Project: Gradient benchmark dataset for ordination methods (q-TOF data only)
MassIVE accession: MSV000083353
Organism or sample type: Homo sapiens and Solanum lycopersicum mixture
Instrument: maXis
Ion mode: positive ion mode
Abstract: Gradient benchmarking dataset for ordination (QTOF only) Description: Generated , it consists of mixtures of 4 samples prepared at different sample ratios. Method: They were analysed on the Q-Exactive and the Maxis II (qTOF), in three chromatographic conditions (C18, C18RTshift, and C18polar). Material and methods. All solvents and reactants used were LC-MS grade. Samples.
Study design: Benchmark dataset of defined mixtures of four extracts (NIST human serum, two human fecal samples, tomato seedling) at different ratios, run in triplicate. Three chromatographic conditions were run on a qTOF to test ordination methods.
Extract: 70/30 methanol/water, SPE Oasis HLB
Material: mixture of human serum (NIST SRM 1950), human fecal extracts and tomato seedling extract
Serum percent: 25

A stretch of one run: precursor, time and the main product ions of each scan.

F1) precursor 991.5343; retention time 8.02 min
m/z Abundance
145.101 49
179.108 46
195.105 58
536.847 58
681.294 47
681.349 100
829.483 48

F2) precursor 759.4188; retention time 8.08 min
m/z Abundance
107.081 4
109.028 7
131.081 6
135.119 5
155.007 4
155.101 6
161.131 4
184.071 41
203.143 7
227.061 4
243.080 4
249.147 5
275.195 10
276.202 6
307.224 23
308.230 9
331.233 4
335.255 6
349.232 10
481.202 11
519.285 13
581.423 7
582.424 8
757.349 4
759.425 100

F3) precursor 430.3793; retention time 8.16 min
m/z Abundance
121.101 5
137.030 4
311.293 100
312.299 13
319.193 12
337.208 38
338.203 10
339.220 4

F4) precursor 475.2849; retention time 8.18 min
m/z Abundance
147.117 4
165.053 4
175.021 5
251.045 100
252.049 10
307.108 75
308.113 13
309.105 4
363.166 36
364.176 17
401.194 5
419.225 6

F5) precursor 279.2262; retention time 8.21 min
m/z Abundance
77.037 7
79.054 14
81.067 28
91.053 6
93.069 34
94.074 13
95.084 100
105.068 15
107.082 19
109.099 81
110.108 9
119.082 15
121.099 19
123.115 28
131.084 13
133.103 17
135.115 24
137.129 7
145.100 18
147.117 9
149.098 8
149.134 8
161.135 9
163.118 6
163.148 8
173.131 17
205.166 6
219.055 7

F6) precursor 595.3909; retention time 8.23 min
m/z Abundance
317.178 100
318.181 17
319.182 4
335.189 65
336.192 12
358.203 5

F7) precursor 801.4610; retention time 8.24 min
m/z Abundance
85.027 3
147.112 3
184.070 3
243.082 9
305.171 4
307.229 9
333.202 28
334.208 4
335.251 3
363.215 3
469.285 5
491.178 3
491.262 100
492.267 18
493.272 8
519.268 20
520.262 13
521.273 3
523.252 11
541.383 5
551.282 34
552.286 6
639.427 5
640.432 3
677.390 4
798.444 5
799.450 9

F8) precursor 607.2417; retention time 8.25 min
m/z Abundance
123.042 7
194.122 7
198.136 6
276.077 9
294.091 6
317.188 6
327.133 7
330.132 15
331.137 6
331.163 7
332.154 30
333.148 19
446.206 6
447.205 13
448.222 12
473.190 14
474.200 16
475.208 19
506.226 7
519.188 7
519.238 63
520.237 24
521.236 7
547.235 100
548.242 37
549.245 12
579.262 77
580.259 15

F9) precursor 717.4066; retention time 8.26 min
m/z Abundance
97.025 2
123.038 4
123.112 3
153.125 2
184.066 3
191.111 3
195.002 4
221.116 4
227.134 2
261.219 3
277.180 3
279.234 3
317.182 15
318.183 6
335.195 5
335.253 5
336.188 4
439.193 11
440.207 3
519.202 3
519.294 22
520.292 6
580.270 6
603.466 3
625.257 4
667.284 7
715.421 3
717.417 100

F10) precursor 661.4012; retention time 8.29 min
m/z Abundance
123.028 19
125.059 21
193.125 19
257.010 22
263.134 22
277.152 21
343.224 81
377.199 24
396.124 20
430.270 27
435.236 32
462.267 27
463.266 30
476.273 100
501.356 22
534.317 23
549.325 19
589.356 67
590.367 21

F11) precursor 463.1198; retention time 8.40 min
m/z Abundance
109.062 2
167.053 4
207.031 8
208.032 3
209.008 3
223.063 52
224.063 12
225.041 96
226.044 20
227.038 10
228.023 4
265.019 2
267.000 2
281.049 11
282.053 5
283.028 10
285.008 10
286.007 2
297.082 5
299.061 100
300.063 24
301.056 6
302.062 2
303.012 4
355.072 4
359.024 3
360.027 2

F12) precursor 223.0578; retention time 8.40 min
m/z Abundance
132.958 50
171.011 27
176.984 38
191.002 76
207.035 73
208.030 24
209.009 100
210.012 63

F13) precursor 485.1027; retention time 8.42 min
m/z Abundance
218.034 19
223.062 64
224.071 19
225.041 100
227.040 93
229.029 23
284.058 23
285.006 28
285.028 29
299.063 34
300.067 29
301.060 74
302.061 32
375.048 20

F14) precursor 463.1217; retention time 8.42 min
m/z Abundance
149.042 3
167.056 6
207.030 11
209.012 2
223.063 41
224.063 7
225.043 99
226.043 20
227.038 7
265.017 2
266.999 4
267.996 2
268.981 3
281.052 17
282.055 5
283.032 9
284.033 3
285.010 15
286.009 4
299.061 100
300.062 28
301.058 11
303.022 2
355.070 5
356.067 3
359.028 2

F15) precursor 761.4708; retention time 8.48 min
m/z Abundance
119.083 15
121.101 22
131.083 10
135.118 11
149.132 14
159.115 21
161.130 10
173.132 10
177.124 11
184.073 46
195.139 26
213.155 9
215.180 11
229.158 10
233.191 17
257.194 10
269.176 22
275.200 15
276.202 9
307.225 100
308.227 31
349.234 16
413.220 31
501.358 66
502.360 18
581.418 21
599.424 12
645.391 12

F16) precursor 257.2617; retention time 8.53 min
m/z Abundance
102.088 100
115.964 43
117.960 50
144.138 39
174.899 34
210.883 47
210.932 42
228.885 47
230.885 32
257.262 82

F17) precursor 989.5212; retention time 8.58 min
m/z Abundance
105.073 49
147.116 45
163.107 50
681.347 100

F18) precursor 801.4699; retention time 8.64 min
m/z Abundance
95.067 3
145.054 3
147.120 3
184.074 3
275.198 3
335.266 5
365.142 5
491.267 3
519.297 8
520.300 6
523.250 11
799.456 7
801.477 100

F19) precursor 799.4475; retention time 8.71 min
m/z Abundance
184.070 8
185.029 3
207.109 3
243.089 3
307.228 4
331.186 7
365.231 4
491.260 14
492.267 13
519.302 7
523.260 7
537.046 3
549.265 6
669.441 4
715.905 4
797.451 3
799.458 100

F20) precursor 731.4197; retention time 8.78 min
m/z Abundance
93.070 3
123.078 4
157.016 4
184.069 8
185.044 4
203.026 3
307.237 3
335.253 4
453.203 13
454.204 6
471.345 4
519.290 19
520.284 4
569.377 3
622.024 5
731.430 100

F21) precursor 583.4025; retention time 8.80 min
m/z Abundance
107.084 38
119.083 34
121.099 25
131.084 28
145.101 100
151.072 26
157.100 78
159.113 37
165.090 43
169.099 40
171.117 52
173.132 47
183.117 48
185.131 46
195.115 43
197.133 38
199.146 47
203.143 48
207.116 32
209.132 85
211.148 48
221.151 83
223.146 28
249.160 35
277.188 25
283.205 26
403.296 28
565.400 27

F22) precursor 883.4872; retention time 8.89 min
m/z Abundance
123.036 1
138.137 1
207.134 1
281.175 1
299.114 2
319.141 1
331.117 1
353.268 2
497.307 2
627.266 7
628.265 1
659.356 3
660.356 2
721.460 2
738.348 1
743.437 2
883.500 100

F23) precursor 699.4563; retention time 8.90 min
m/z Abundance
91.051 8
93.067 12
95.089 8
105.072 10
121.060 7
129.068 7
145.098 15
147.115 20
151.169 7
161.131 25
171.113 24
189.126 15
207.099 6
207.138 36
208.137 16
255.148 6
257.247 10
281.173 69
282.180 12
313.089 7
313.272 100
314.276 23
519.404 38
520.410 18
580.259 6
622.030 14
667.267 7
668.271 6

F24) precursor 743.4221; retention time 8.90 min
m/z Abundance
91.055 9
95.086 17
107.086 8
117.073 10
121.103 17
149.131 10
160.121 9
171.116 11
174.048 9
187.149 8
219.136 9
235.128 9
247.128 23
262.224 11
280.857 9
299.123 8
313.266 9
325.199 9
335.255 15
465.207 93
466.174 8
466.214 14
519.220 10
519.290 100
520.294 32
529.382 8
581.364 8
581.429 9

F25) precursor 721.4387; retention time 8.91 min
m/z Abundance
93.067 8
95.085 16
105.069 10
107.087 6
119.083 4
121.101 7
135.117 8
145.101 8
147.115 27
149.130 7
161.097 5
161.132 9
171.117 25
172.118 5
173.131 5
189.126 13
207.136 35
208.144 5
261.222 18
262.223 4
281.174 71
282.178 10
283.193 4
335.258 100
336.259 27
541.389 68
542.393 30
543.396 6

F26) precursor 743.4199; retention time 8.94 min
m/z Abundance
97.026 4
106.077 4
119.083 5
133.107 4
135.116 4
137.123 6
171.110 5
184.072 10
185.040 5
189.122 6
243.082 9
247.130 19
261.223 6
281.100 5
299.111 6
335.251 11
465.208 72
466.212 23
467.223 4
483.012 4
506.176 4
519.293 100
520.240 5
520.296 21
521.306 5
581.375 5
582.405 4
741.411 4

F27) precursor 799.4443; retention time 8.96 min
m/z Abundance
121.098 4
145.051 3
145.100 3
184.072 7
203.048 3
243.074 4
281.188 2
307.230 8
308.237 4
331.140 3
331.186 21
335.153 4
335.181 3
367.147 3
491.261 100
492.261 16
493.274 5
549.267 22
550.278 8
551.269 3
582.124 3
585.184 3
637.412 5
638.417 3
743.435 6
744.450 4

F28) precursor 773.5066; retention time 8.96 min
m/z Abundance
107.084 10
109.095 9
121.101 14
131.088 10
135.112 19
145.101 13
147.116 19
161.134 18
173.134 13
175.148 13
184.072 30
231.210 14
239.185 10
241.195 19
259.205 65
260.208 24
261.223 15
291.193 18
297.076 16
307.228 24
333.241 38
334.247 11
335.257 100
336.261 21
611.406 9
611.465 57
612.469 14
613.457 13

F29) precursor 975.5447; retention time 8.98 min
m/z Abundance
229.099 42
681.342 100
697.339 77

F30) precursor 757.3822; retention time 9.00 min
m/z Abundance
95.072 5
95.088 6
109.029 6
161.133 6
182.087 8
184.073 100
188.942 7
245.152 6
343.200 7
511.287 62
512.288 7
645.472 14
646.463 9
655.324 8

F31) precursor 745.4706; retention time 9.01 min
m/z Abundance
105.071 10
133.100 11
135.121 6
145.103 6
147.117 21
159.116 6
160.121 8
161.094 6
161.134 13
171.113 9
173.134 6
175.112 6
175.147 8
199.149 9
233.196 6
241.192 9
259.200 11
260.218 6
307.226 36
308.239 7
333.241 20
337.264 6
465.207 12
519.290 13
583.434 35
584.435 14
709.479 6
743.435 100

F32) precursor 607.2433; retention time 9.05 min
m/z Abundance
97.064 8
149.132 9
197.074 6
219.212 6
257.192 9
275.195 6
458.251 9
474.252 7
475.211 17
476.216 18
477.232 9
501.236 16
502.237 24
503.246 14
531.239 7
547.233 100
548.192 11
548.238 81
549.252 20
550.248 10
551.171 6
605.404 6

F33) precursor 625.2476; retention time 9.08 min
m/z Abundance
331.954 3
351.960 2
393.972 4
413.977 3
415.972 2
455.988 4
475.994 5
477.990 7
540.007 17
541.013 4
558.016 6
622.029 100
623.031 34

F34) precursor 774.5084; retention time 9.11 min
m/z Abundance
107.085 15
121.103 12
131.081 11
133.100 21
135.115 18
145.101 11
147.117 19
161.132 28
171.118 20
175.140 12
184.074 40
185.131 12
213.162 11
231.210 18
241.193 34
257.196 12
259.206 87
260.207 14
261.224 24
277.216 12
307.229 11
333.244 51
334.244 12
335.255 100
336.261 29
611.466 74
612.467 39
613.474 21

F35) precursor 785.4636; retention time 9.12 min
m/z Abundance
123.046 4
127.036 5
171.070 4
173.039 4
184.072 100
185.070 6
253.103 5
275.196 4
277.222 5
314.274 5
335.266 4
491.261 30
492.264 7
535.306 5
536.286 6
783.474 4

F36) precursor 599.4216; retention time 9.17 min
m/z Abundance
119.084 8
121.101 10
145.100 12
157.102 11
159.115 7
163.113 7
165.091 16
171.115 8
173.130 6
185.130 8
195.117 10
197.130 7
199.144 6
203.142 8
209.131 11
211.148 8
221.153 26
223.146 6
233.152 8
237.148 6
247.170 6
303.194 10
319.194 29
325.218 7
337.205 100
338.209 19
352.239 14
355.213 7

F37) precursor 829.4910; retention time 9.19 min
m/z Abundance
105.069 22
147.117 17
184.071 21
315.187 23
333.204 29
335.261 21
397.176 15
519.238 19
519.292 100
520.295 21
551.280 48
566.550 30
573.500 46
663.375 25
788.267 15
827.548 45

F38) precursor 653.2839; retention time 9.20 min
m/z Abundance
135.968 3
137.051 3
195.103 3
210.085 3
225.145 3
239.151 4
286.170 3
309.122 3
347.180 4
454.177 4
455.182 5
474.205 4
475.207 3
487.221 4
533.253 4
534.237 7
547.228 4
561.157 5
561.249 100
562.254 31
563.263 7
589.247 9
590.243 4
594.306 3
609.315 3
621.267 32
622.273 12
623.282 3

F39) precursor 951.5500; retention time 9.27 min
m/z Abundance
133.099 7
135.075 3
135.115 4
143.088 2
145.107 3
147.113 3
159.118 3
165.137 3
173.129 3
203.144 4
211.157 2
219.173 74
220.178 14
257.195 6
261.224 4
275.200 35
276.202 7
293.207 3
313.275 7
314.284 2
335.259 100
336.262 33
337.265 7
349.235 30
350.241 8
609.453 51
610.461 28
611.454 7

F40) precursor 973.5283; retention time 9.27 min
m/z Abundance
439.231 16
534.271 18
615.683 16
660.368 24
681.348 76
682.365 18
695.300 17
695.343 23
811.495 17
969.565 50
970.574 100
971.582 83

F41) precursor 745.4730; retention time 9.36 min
m/z Abundance
95.083 9
121.102 12
131.082 10
133.099 17
135.114 17
145.100 19
147.116 28
159.116 14
161.132 22
171.116 13
173.132 9
175.147 12
185.132 13
187.147 10
213.165 12
231.175 19
241.195 22
259.205 89
260.206 20
305.210 13
307.227 100
308.229 31
333.244 46
334.243 12
335.258 9
565.420 13
583.436 84
584.441 31

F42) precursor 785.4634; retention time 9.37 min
m/z Abundance
92.059 3
107.083 5
121.100 6
131.085 4
149.131 5
184.073 65
185.042 4
185.077 4
229.195 4
257.191 5
259.204 4
261.216 4
275.202 8
293.063 5
307.224 6
308.228 3
317.214 6
335.256 22
469.276 6
491.260 100
492.266 25
493.264 6
507.253 6
519.288 5
535.286 50
536.291 10
609.442 7
623.424 5

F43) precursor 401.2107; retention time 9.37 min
m/z Abundance
93.069 7
98.975 7
107.084 12
115.965 22
116.971 13
117.959 13
133.970 15
135.116 9
147.110 6
148.959 13
149.985 10
151.982 8
159.110 6
171.135 100
183.115 6
201.002 10
243.090 6
245.103 7
259.208 11
289.149 11
307.162 22
308.156 6
333.145 7
333.168 9
353.973 7
355.954 8
373.963 6
393.962 6

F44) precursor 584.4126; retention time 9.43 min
m/z Abundance
105.066 28
119.084 65
131.084 45
133.100 48
143.083 26
145.100 100
147.115 53
157.102 68
159.115 33
167.106 47
169.100 52
171.119 47
173.133 42
182.108 27
183.116 44
185.131 36
191.141 28
193.101 25
195.118 46
197.131 38
199.147 36
207.114 44
209.133 33
211.145 29
221.135 30
223.147 26
225.164 24
558.016 30

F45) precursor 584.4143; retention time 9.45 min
m/z Abundance
93.071 27
105.070 39
119.084 57
121.099 70
131.084 44
133.099 45
143.084 69
145.100 100
155.085 28
157.099 52
159.117 47
167.103 28
169.100 39
171.113 49
173.133 47
183.117 60
185.131 53
191.144 32
195.116 29
197.133 27
199.147 36
207.114 31
209.131 28
211.149 44
223.148 37
259.205 37
307.228 27
558.021 38

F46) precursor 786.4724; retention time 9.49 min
m/z Abundance
119.085 9
131.084 7
133.102 8
147.118 12
177.122 7
184.072 100
185.045 7
187.148 7
197.127 7
199.146 11
261.220 12
269.172 7
275.199 12
291.196 9
307.226 20
308.234 7
317.212 8
335.256 57
349.240 7
413.212 10
491.261 94
492.264 29
507.247 9
529.396 12
535.286 41
536.297 21
569.414 7
609.458 7

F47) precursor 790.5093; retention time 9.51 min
m/z Abundance
105.068 11
107.084 16
109.101 10
131.085 22
145.099 15
149.093 8
173.132 14
184.072 24
189.128 8
195.138 8
229.142 25
230.146 11
239.177 10
261.219 15
275.198 30
291.194 8
309.208 11
335.259 100
336.265 30
349.232 9
453.241 10
529.386 23
530.386 10
569.422 19
570.421 9
609.455 10
787.482 18
788.503 9

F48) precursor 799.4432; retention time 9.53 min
m/z Abundance
121.099 9
145.100 7
149.128 9
175.099 6
184.075 21
217.118 12
231.172 6
306.278 17
307.224 11
313.174 12
331.190 41
332.183 7
491.265 100
492.256 25
493.269 9
531.259 23
549.265 13
563.275 12
675.367 8
701.382 27
702.394 18
781.450 60
782.440 23
783.453 7

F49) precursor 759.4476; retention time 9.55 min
m/z Abundance
91.048 6
105.073 6
121.063 7
121.102 7
125.088 5
137.054 6
149.130 7
151.109 9
161.131 8
173.045 17
183.119 6
184.072 100
189.127 6
245.187 6
253.147 24
257.193 6
275.203 15
291.193 7
307.227 39
308.221 9
350.230 5
363.269 7
491.362 8
545.413 8
581.424 7
598.434 5
622.014 6
647.485 13

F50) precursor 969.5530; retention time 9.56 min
m/z Abundance
119.088 45
162.089 40
273.191 45
313.271 53
326.203 40
349.243 45
659.367 96
713.334 86
829.505 98
830.497 100

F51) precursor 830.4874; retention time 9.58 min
m/z Abundance
107.080 7
123.042 5
129.045 6
133.094 8
135.110 7
138.058 6
149.131 8
184.074 7
239.101 7
251.060 6
261.218 10
313.287 10
333.197 10
335.260 8
413.206 10
473.046 7
507.408 18
508.409 6
519.138 6
519.292 100
520.294 34
521.305 16
551.282 53
552.284 16
573.493 27
663.361 12
717.423 5
731.437 11
